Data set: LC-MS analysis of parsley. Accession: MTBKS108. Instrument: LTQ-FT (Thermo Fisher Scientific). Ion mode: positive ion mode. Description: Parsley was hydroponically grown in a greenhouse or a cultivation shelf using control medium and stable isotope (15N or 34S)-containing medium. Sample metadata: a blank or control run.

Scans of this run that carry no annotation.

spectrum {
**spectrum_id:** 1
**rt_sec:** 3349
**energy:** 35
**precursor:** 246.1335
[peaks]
229.081 ... 999 / 204.959 ... 249 / 169.025 ... 96 / 211.028 ... 63 / 172.959 ... 39 /
218.175 ... 31 / 230.210 ... 26
}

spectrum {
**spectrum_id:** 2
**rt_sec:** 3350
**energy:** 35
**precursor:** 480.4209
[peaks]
462.552 ... 999 / 436.265 ... 224 / 412.790 ... 201 / 463.795 ... 168 / 392.017 ... 153 /
427.107 ... 149 / 439.133 ... 138 / 408.471 ... 132 / 461.661 ... 120 / 445.071 ... 118 /
290.282 ... 115 / 317.126 ... 107 / 404.277 ... 96 / 422.391 ... 88
}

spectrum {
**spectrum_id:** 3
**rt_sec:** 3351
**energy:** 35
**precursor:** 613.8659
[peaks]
595.198 ... 999 / 579.593 ... 754 / 357.297 ... 478 / 567.238 ... 395 / 596.242 ... 381 /
481.374 ... 377 / 469.447 ... 357 / 330.088 ... 344 / 526.504 ... 305 / 204.109 ... 278 /
443.282 ... 266 / 539.163 ... 244 / 589.567 ... 244 / 525.462 ... 244
}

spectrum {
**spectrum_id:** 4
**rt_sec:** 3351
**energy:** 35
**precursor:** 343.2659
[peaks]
325.291 ... 999 / 307.337 ... 53 / 255.074 ... 24 / 301.872 ... 22
}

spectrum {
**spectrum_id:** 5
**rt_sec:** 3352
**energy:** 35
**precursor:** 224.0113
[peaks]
182.910 ... 999 / 207.116 ... 739 / 208.080 ... 386 / 200.773 ... 58 / 153.012 ... 47 /
177.847 ... 39 / 164.956 ... 38 / 152.010 ... 29 / 210.057 ... 29 / 179.996 ... 22
}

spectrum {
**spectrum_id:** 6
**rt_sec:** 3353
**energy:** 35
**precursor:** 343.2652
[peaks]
325.329 ... 999 / 324.669 ... 76 / 307.273 ... 69 / 301.813 ... 34 / 297.369 ... 22
}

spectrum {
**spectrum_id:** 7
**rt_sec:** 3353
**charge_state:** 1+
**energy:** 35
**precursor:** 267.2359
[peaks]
249.228 ... 999 / 231.218 ... 404 / 169.018 ... 364 / 209.010 ... 353 / 235.093 ... 319 /
250.063 ... 309 / 123.066 ... 221 / 203.115 ... 198 / 239.083 ... 193 / 108.981 ... 162 /
189.101 ... 138 / 221.115 ... 103 / 251.054 ... 99 / 223.163 ... 95
}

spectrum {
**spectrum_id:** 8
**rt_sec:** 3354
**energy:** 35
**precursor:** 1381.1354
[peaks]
1357.949 ... 999
}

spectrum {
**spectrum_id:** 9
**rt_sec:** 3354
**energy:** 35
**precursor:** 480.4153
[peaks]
462.347 ... 999 / 463.465 ... 669 / 438.785 ... 504 / 421.324 ... 438 / 308.358 ... 384 /
443.885 ... 373 / 406.382 ... 290 / 388.423 ... 265 / 250.141 ... 252 / 422.892 ... 247 /
364.009 ... 229 / 317.855 ... 219 / 409.350 ... 193 / 436.385 ... 175
}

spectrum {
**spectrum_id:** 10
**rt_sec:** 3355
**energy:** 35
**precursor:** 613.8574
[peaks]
553.153 ... 999 / 595.210 ... 833 / 269.283 ... 778 / 491.419 ... 671 / 484.478 ... 664 /
342.915 ... 562 / 237.063 ... 480 / 580.486 ... 368 / 596.632 ... 364 / 356.356 ... 343 /
541.121 ... 342 / 358.225 ... 331 / 523.038 ... 265 / 302.176 ... 227
}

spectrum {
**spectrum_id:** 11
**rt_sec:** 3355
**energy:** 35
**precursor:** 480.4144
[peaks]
444.275 ... 999 / 463.214 ... 681 / 390.989 ... 438 / 267.950 ... 428 / 237.237 ... 415 /
336.323 ... 393 / 420.325 ... 313 / 422.391 ... 256 / 348.067 ... 252 / 171.051 ... 243 /
293.338 ... 210 / 326.065 ... 210 / 318.049 ... 182 / 165.082 ... 167
}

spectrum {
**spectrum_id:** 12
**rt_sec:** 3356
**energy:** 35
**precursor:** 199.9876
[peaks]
158.834 ... 999 / 182.114 ... 58 / 98.063 ... 30 / 183.094 ... 29 / 122.137 ... 27 /
84.085 ... 25 / 69.019 ... 22 / 96.964 ... 21 / 82.971 ... 20
}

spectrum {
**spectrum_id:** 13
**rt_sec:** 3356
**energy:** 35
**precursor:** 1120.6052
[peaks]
989.933 ... 999 / 1084.567 ... 545
}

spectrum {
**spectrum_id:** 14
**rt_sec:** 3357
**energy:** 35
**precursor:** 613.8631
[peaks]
595.149 ... 999 / 578.160 ... 883 / 356.883 ... 389 / 596.110 ... 357 / 425.328 ... 354 /
373.167 ... 349 / 516.073 ... 340 / 569.363 ... 306 / 586.385 ... 297 / 486.191 ... 295 /
393.091 ... 273 / 407.330 ... 264 / 561.344 ... 261 / 437.282 ... 260
}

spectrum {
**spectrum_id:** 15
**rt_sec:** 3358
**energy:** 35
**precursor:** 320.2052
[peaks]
302.318 ... 999 / 303.022 ... 606 / 278.912 ... 193 / 285.187 ... 177 / 274.912 ... 160 /
244.768 ... 117 / 289.232 ... 115 / 179.220 ... 107 / 97.003 ... 101 / 123.047 ... 99 /
112.903 ... 93 / 114.968 ... 80 / 263.144 ... 65 / 242.946 ... 64
}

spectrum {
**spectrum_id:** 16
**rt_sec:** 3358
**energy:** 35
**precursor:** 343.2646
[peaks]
325.263 ... 999 / 307.196 ... 37
}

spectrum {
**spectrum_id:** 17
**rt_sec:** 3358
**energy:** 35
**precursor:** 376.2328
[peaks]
358.364 ... 999 / 359.185 ... 870 / 340.705 ... 269 / 334.748 ... 225 / 330.784 ... 213 /
355.945 ... 171 / 327.253 ... 116 / 268.160 ... 107 / 153.144 ... 100 / 149.100 ... 88 /
320.777 ... 82 / 295.113 ... 75 / 110.997 ... 74 / 281.151 ... 71
}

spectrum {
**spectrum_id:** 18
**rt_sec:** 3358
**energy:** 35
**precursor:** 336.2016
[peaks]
318.046 ... 999 / 319.044 ... 679 / 169.063 ... 634 / 250.920 ... 609 / 123.069 ... 445 /
301.003 ... 414 / 300.174 ... 340 / 290.045 ... 226 / 290.755 ... 183 / 295.023 ... 165 /
287.035 ... 127 / 141.009 ... 116 / 320.201 ... 107 / 277.319 ... 100
}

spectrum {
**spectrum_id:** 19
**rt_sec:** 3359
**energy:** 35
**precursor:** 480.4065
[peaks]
434.050 ... 999 / 462.395 ... 898 / 421.260 ... 858 / 463.208 ... 622 / 471.309 ... 475 /
381.062 ... 389 / 354.719 ... 351 / 311.067 ... 304 / 168.981 ... 277 / 321.084 ... 270 /
407.062 ... 260 / 367.977 ... 182 / 191.012 ... 163 / 434.892 ... 160
}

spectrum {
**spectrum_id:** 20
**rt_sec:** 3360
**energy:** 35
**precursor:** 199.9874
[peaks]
158.966 ... 999 / 182.064 ... 68 / 83.982 ... 42 / 107.980 ... 42 / 95.919 ... 37 /
181.091 ... 35 / 183.215 ... 34 / 81.980 ... 34 / 68.961 ... 30 / 111.015 ... 27 /
98.034 ... 27 / 112.050 ... 24 / 81.055 ... 24 / 99.947 ... 23
}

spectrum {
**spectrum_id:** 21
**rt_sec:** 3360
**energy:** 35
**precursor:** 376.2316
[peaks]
358.968 ... 999 / 358.100 ... 616 / 330.879 ... 409 / 313.057 ... 397 / 334.884 ... 334 /
326.999 ... 292 / 330.175 ... 259 / 169.021 ... 251 / 309.163 ... 179 / 109.094 ... 162 /
316.241 ... 145 / 299.048 ... 129 / 177.012 ... 120 / 271.004 ... 120
}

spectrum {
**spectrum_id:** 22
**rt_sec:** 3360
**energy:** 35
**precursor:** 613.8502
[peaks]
269.251 ... 999 / 595.181 ... 890 / 525.422 ... 651 / 483.302 ... 632 / 540.368 ... 579 /
495.282 ... 480 / 508.935 ... 393 / 553.296 ... 371 / 570.044 ... 348 / 556.325 ... 329 /
551.834 ... 328 / 454.197 ... 322 / 399.959 ... 310 / 293.269 ... 282
}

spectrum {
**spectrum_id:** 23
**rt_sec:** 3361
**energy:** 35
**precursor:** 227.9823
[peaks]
186.906 ... 999 / 210.164 ... 380 / 211.104 ... 125 / 209.104 ... 120 / 174.947 ... 52 /
169.081 ... 52 / 171.137 ... 45 / 182.121 ... 38 / 170.108 ... 36 / 207.015 ... 36 /
192.042 ... 31 / 121.009 ... 26 / 139.065 ... 26 / 167.039 ... 26
}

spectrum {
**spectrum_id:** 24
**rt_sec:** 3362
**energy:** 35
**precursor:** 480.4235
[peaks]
462.285 ... 999 / 463.107 ... 358 / 423.439 ... 267 / 435.135 ... 225 / 214.940 ... 224 /
461.074 ... 203 / 235.226 ... 194 / 471.724 ... 183 / 177.196 ... 177 / 442.395 ... 173 /
276.154 ... 172 / 265.188 ... 155 / 152.030 ... 144 / 374.682 ... 139
}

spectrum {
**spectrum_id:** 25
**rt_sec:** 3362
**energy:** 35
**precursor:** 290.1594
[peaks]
272.032 ... 999 / 273.028 ... 880 / 254.910 ... 719 / 226.820 ... 200 / 212.987 ... 54 /
112.944 ... 53 / 169.093 ... 50 / 246.107 ... 49 / 123.045 ... 38 / 222.195 ... 32 /
177.086 ... 32 / 215.069 ... 30 / 154.917 ... 30 / 258.048 ... 28
}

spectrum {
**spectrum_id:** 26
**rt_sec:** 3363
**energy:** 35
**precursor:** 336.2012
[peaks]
318.945 ... 999 / 318.074 ... 949 / 168.985 ... 360 / 251.232 ... 218 / 262.179 ... 195 /
115.028 ... 190 / 225.108 ... 172 / 122.997 ... 165 / 290.030 ... 126 / 109.140 ... 121 /
301.337 ... 114 / 292.317 ... 114 / 113.060 ... 111 / 290.935 ... 107
}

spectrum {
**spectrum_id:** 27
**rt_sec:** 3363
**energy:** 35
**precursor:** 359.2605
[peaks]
341.286 ... 999 / 323.146 ... 424 / 342.129 ... 142 / 300.992 ... 120 / 271.040 ... 93 /
317.082 ... 83 / 255.124 ... 58 / 317.981 ... 57 / 285.078 ... 57 / 238.133 ... 54 /
265.042 ... 48 / 225.929 ... 39 / 313.975 ... 34 / 197.211 ... 33
}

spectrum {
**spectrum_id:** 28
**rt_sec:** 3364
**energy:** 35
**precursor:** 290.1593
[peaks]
272.122 ... 999 / 255.103 ... 717 / 273.065 ... 648 / 226.955 ... 424 / 169.186 ... 82 /
244.026 ... 61 / 258.991 ... 47 / 98.959 ... 46 / 215.113 ... 35 / 193.227 ... 33 /
213.797 ... 28 / 170.033 ... 24 / 184.930 ... 24 / 248.927 ... 22
}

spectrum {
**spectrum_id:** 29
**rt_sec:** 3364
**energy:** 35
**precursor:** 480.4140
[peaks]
462.207 ... 999 / 463.059 ... 911 / 359.325 ... 567 / 413.062 ... 541 / 434.400 ... 343 /
471.779 ... 331 / 267.177 ... 262 / 438.759 ... 253 / 439.758 ... 247 / 159.057 ... 237 /
168.935 ... 202 / 323.112 ... 202 / 284.229 ... 187 / 164.901 ... 174
}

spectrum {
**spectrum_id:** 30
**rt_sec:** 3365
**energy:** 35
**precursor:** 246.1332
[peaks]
229.063 ... 999 / 204.959 ... 280 / 169.124 ... 48 / 211.094 ... 27 / 185.007 ... 21
}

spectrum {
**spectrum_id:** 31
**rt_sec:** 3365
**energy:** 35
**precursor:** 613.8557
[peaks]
595.532 ... 999 / 438.170 ... 452 / 519.562 ... 381 / 535.224 ... 303 / 285.865 ... 286 /
321.230 ... 270 / 497.500 ... 209 / 374.281 ... 208 / 533.532 ... 208 / 327.128 ... 183 /
326.310 ... 153 / 483.560 ... 152 / 537.326 ... 139 / 551.119 ... 138
}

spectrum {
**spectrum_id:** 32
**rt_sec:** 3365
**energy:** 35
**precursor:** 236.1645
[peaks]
165.974 ... 999 / 151.060 ... 95 / 180.145 ... 29 / 221.152 ... 28 / 218.130 ... 22
}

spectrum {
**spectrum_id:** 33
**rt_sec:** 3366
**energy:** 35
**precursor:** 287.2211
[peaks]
269.128 ... 999 / 174.905 ... 199 / 241.127 ... 130 / 270.031 ... 96 / 229.216 ... 86 /
245.967 ... 79 / 162.889 ... 77 / 277.895 ... 65 / 255.307 ... 59 / 161.096 ... 58 /
231.075 ... 56 / 111.047 ... 55 / 225.072 ... 51 / 227.121 ... 50
}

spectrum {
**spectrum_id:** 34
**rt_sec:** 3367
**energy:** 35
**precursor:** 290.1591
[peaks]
272.011 ... 999 / 272.904 ... 639 / 255.175 ... 532 / 226.923 ... 180 / 249.084 ... 81 /
228.256 ... 32 / 259.023 ... 27 / 169.140 ... 26 / 100.971 ... 22 / 99.112 ... 21
}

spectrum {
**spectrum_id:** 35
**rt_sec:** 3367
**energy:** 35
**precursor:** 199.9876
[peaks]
158.881 ... 999 / 182.129 ... 45 / 181.133 ... 45 / 108.046 ... 31 / 84.053 ... 26 /
112.058 ... 24 / 83.042 ... 24 / 69.006 ... 23 / 81.966 ... 22 / 96.922 ... 20
}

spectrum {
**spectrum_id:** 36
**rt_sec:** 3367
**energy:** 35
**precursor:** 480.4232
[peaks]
462.238 ... 999 / 462.970 ... 610 / 423.338 ... 276 / 464.828 ... 273 / 197.090 ... 272 /
379.248 ... 232 / 292.249 ... 177 / 470.874 ... 176 / 213.193 ... 156 / 453.070 ... 144 /
387.322 ... 137 / 434.523 ... 128 / 273.008 ... 119 / 427.310 ... 119
}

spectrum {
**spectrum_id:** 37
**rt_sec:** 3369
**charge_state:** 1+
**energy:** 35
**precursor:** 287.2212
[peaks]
269.257 ... 999 / 175.029 ... 403 / 255.233 ... 338 / 224.963 ... 184 / 246.026 ... 159 /
145.057 ... 93 / 189.009 ... 90 / 201.086 ... 75 / 123.097 ... 67 / 182.856 ... 59 /
245.251 ... 54 / 186.929 ... 53 / 213.181 ... 50 / 243.751 ... 49
}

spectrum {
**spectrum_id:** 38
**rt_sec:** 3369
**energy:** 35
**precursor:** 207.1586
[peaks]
151.001 ... 999 / 133.058 ... 528 / 145.028 ... 403 / 88.920 ... 240 / 189.122 ... 88 /
179.078 ... 28 / 160.987 ... 20
}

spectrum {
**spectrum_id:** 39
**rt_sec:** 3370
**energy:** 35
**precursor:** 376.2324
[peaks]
358.784 ... 999 / 357.872 ... 685 / 341.091 ... 336 / 204.964 ... 221 / 340.331 ... 217 /
330.238 ... 189 / 352.777 ... 186 / 334.802 ... 174 / 309.164 ... 144 / 307.337 ... 130 /
313.326 ... 124 / 292.912 ... 115 / 296.225 ... 113 / 327.233 ... 109
}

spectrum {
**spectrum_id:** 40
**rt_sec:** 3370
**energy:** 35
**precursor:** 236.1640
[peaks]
166.001 ... 999 / 151.035 ... 84 / 221.134 ... 40 / 179.786 ... 23
}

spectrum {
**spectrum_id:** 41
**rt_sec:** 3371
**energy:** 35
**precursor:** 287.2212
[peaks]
269.248 ... 999 / 225.059 ... 172 / 255.161 ... 143 / 174.894 ... 140 / 241.236 ... 140 /
245.188 ... 127 / 228.968 ... 74 / 270.096 ... 62 / 222.993 ... 58 / 184.894 ... 57 /
111.015 ... 52 / 184.053 ... 50 / 160.929 ... 49 / 245.989 ... 48
}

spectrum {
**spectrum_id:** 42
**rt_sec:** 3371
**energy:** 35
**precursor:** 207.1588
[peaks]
151.074 ... 999 / 132.967 ... 562 / 145.050 ... 368 / 88.954 ... 201 / 189.039 ... 98 /
190.908 ... 32 / 165.090 ... 29 / 123.007 ... 25 / 163.065 ... 20
}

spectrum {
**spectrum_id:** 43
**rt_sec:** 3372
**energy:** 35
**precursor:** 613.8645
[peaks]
596.527 ... 999 / 555.418 ... 738 / 509.308 ... 680 / 567.238 ... 648 / 346.078 ... 579 /
356.221 ... 528 / 309.233 ... 431 / 240.178 ... 393 / 351.197 ... 391 / 549.416 ... 390 /
493.734 ... 389 / 353.359 ... 321 / 554.029 ... 319 / 501.563 ... 242
}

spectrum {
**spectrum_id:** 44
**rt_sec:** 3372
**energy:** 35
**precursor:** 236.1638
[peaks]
165.949 ... 999 / 151.064 ... 80 / 180.088 ... 49 / 221.172 ... 35
}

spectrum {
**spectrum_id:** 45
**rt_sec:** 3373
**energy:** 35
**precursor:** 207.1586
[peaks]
150.988 ... 999 / 133.081 ... 521 / 145.051 ... 279 / 88.991 ... 217 / 189.129 ... 66 /
161.034 ... 23
}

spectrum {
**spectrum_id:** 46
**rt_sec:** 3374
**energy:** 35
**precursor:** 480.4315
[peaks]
462.228 ... 999 / 462.984 ... 910 / 393.436 ... 343 / 404.256 ... 322 / 427.208 ... 292 /
423.370 ... 275 / 421.312 ... 274 / 141.013 ... 249 / 159.123 ... 237 / 416.791 ... 227 /
434.471 ... 216 / 445.385 ... 212 / 295.223 ... 185 / 414.119 ... 179
}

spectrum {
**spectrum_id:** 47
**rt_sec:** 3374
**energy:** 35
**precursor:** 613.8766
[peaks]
577.005 ... 999 / 594.975 ... 921 / 595.879 ... 659 / 539.188 ... 559 / 556.218 ... 511 /
532.394 ... 435 / 442.319 ... 418 / 553.627 ... 393 / 467.358 ... 354 / 325.097 ... 329 /
281.316 ... 293 / 394.815 ... 292 / 357.188 ... 288 / 412.275 ... 267
}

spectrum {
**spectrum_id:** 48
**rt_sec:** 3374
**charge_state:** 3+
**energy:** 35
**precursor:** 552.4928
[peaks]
534.308 ... 999 / 486.736 ... 481 / 409.625 ... 436 / 342.322 ... 420 / 535.075 ... 400 /
197.107 ... 317 / 458.433 ... 304 / 570.361 ... 272 / 396.035 ... 258 / 469.029 ... 241 /
509.287 ... 238 / 296.308 ... 236 / 464.721 ... 226 / 554.091 ... 219
}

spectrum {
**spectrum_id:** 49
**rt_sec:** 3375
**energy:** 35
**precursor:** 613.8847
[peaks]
555.863 ... 999 / 385.029 ... 825 / 397.095 ... 708 / 481.403 ... 706 / 499.147 ... 668 /
297.305 ... 659 / 469.112 ... 618 / 595.602 ... 592 / 567.955 ... 546 / 596.350 ... 507 /
467.657 ... 507 / 526.147 ... 440 / 583.291 ... 438 / 223.174 ... 416
}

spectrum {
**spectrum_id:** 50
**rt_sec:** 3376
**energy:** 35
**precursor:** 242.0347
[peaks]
224.230 ... 999 / 225.177 ... 914 / 200.844 ... 709 / 223.129 ... 534 / 205.197 ... 433 /
109.007 ... 279 / 206.119 ... 225 / 213.785 ... 225 / 126.849 ... 170 / 135.108 ... 132 /
179.993 ... 130 / 149.129 ... 105 / 131.052 ... 96 / 171.093 ... 94
}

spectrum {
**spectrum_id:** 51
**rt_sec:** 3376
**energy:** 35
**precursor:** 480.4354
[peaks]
462.277 ... 999 / 463.238 ... 774 / 444.758 ... 345 / 420.291 ... 178 / 371.282 ... 173 /
416.195 ... 142 / 277.147 ... 131 / 335.063 ... 121 / 392.308 ... 117 / 427.280 ... 115 /
439.049 ... 114 / 330.996 ... 106 / 423.512 ... 99 / 314.877 ... 93
}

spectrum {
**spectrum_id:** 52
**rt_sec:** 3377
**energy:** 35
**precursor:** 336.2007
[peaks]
123.077 ... 999 / 251.130 ... 736 / 319.262 ... 614 / 114.873 ... 548 / 172.992 ... 370 /
201.146 ... 329 / 283.079 ... 324 / 292.198 ... 305 / 275.221 ... 289 / 168.940 ... 285 /
211.230 ... 256 / 109.028 ... 242 / 293.006 ... 229 / 261.956 ... 227
}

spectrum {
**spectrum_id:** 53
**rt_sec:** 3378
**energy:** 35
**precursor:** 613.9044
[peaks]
595.412 ... 999 / 550.118 ... 728 / 469.306 ... 514 / 553.427 ... 360 / 525.421 ... 318 /
554.345 ... 296 / 258.069 ... 248 / 509.320 ... 247 / 355.342 ... 234 / 383.013 ... 234 /
467.385 ... 218 / 358.417 ... 194 / 545.218 ... 182 / 425.741 ... 144
}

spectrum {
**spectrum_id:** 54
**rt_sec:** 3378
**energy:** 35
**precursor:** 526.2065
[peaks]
508.318 ... 999 / 451.691 ... 339 / 475.154 ... 316 / 291.313 ... 309 / 467.250 ... 267 /
408.951 ... 261 / 509.395 ... 255 / 442.656 ... 236 / 329.060 ... 236 / 379.939 ... 227 /
219.029 ... 216 / 310.288 ... 207 / 324.174 ... 197 / 523.862 ... 177
}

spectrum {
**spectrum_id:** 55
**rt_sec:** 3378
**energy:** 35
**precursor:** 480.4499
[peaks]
462.432 ... 999 / 463.242 ... 527 / 269.217 ... 426 / 444.808 ... 199 / 434.291 ... 189 /
153.145 ... 181 / 429.255 ... 168 / 392.372 ... 147 / 281.310 ... 137 / 368.033 ... 132 /
423.271 ... 132 / 393.346 ... 127 / 343.266 ... 110 / 154.990 ... 107
}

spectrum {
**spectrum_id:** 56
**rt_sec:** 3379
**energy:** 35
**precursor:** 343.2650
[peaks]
325.231 ... 999 / 307.308 ... 37 / 301.208 ... 20
}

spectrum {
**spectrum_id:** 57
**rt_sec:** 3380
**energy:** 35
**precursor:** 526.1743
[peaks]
480.176 ... 999 / 491.076 ... 476 / 507.355 ... 385 / 487.854 ... 321 / 454.270 ... 313 /
476.095 ... 302 / 508.141 ... 297 / 435.285 ... 231 / 495.315 ... 225 / 483.194 ... 220 /
307.107 ... 202 / 452.482 ... 170 / 421.449 ... 156 / 511.843 ... 149
}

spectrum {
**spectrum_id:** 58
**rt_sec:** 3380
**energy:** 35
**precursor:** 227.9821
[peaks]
186.940 ... 999 / 210.153 ... 150 / 211.070 ... 73 / 193.168 ... 66 / 209.089 ... 57 /
170.095 ... 38 / 169.145 ... 35 / 175.061 ... 33 / 122.997 ... 27 / 207.152 ... 23 /
191.011 ... 21
}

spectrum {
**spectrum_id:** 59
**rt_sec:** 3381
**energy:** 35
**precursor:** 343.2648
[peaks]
325.242 ... 999 / 307.205 ... 49 / 255.135 ... 45
}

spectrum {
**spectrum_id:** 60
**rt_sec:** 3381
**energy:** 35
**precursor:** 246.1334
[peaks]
229.041 ... 999 / 204.984 ... 180 / 169.088 ... 45 / 210.949 ... 41 / 222.840 ... 23
}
